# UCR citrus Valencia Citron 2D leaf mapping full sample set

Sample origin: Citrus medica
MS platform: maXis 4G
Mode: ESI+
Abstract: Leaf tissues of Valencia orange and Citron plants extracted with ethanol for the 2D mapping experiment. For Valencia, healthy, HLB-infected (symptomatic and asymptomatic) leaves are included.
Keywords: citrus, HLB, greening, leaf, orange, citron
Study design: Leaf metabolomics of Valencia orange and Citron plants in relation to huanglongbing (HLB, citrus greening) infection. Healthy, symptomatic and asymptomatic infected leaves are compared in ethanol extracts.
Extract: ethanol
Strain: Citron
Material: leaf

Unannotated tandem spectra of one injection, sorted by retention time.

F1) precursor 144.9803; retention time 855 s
121.964 100
144.980 29
131.960 17
123.962 8

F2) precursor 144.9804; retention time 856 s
121.964 100
144.980 34
131.960 21
123.961 5

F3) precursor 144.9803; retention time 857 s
121.964 100
144.981 35
131.959 23
123.963 10

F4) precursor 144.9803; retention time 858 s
121.964 100
144.980 24
131.960 21
123.962 10

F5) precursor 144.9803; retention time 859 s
121.964 100
144.979 27
131.960 19
123.962 6

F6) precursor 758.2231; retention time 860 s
758.223 100
299.065 54
429.088 38
503.104 36
360.016 31
225.059 30
504.105 26
300.058 22
356.071 21
430.081 21
239.098 20
431.087 20
359.026 20
415.024 19

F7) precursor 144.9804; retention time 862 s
121.965 100
144.980 27
131.960 27
123.965 8

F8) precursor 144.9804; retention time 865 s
121.964 100
144.980 30
131.959 19
123.964 9

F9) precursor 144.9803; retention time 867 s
121.965 100
144.981 24
131.960 23
123.962 7
133.958 5

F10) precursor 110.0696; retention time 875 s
110.068 100
93.036 13
94.070 13
84.077 12

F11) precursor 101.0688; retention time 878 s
101.070 100
98.006 21
83.085 9
80.993 8
89.999 8
99.002 6

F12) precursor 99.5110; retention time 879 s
97.008 100
88.002 70
98.005 35
89.001 20
78.999 10
83.999 5
79.996 4
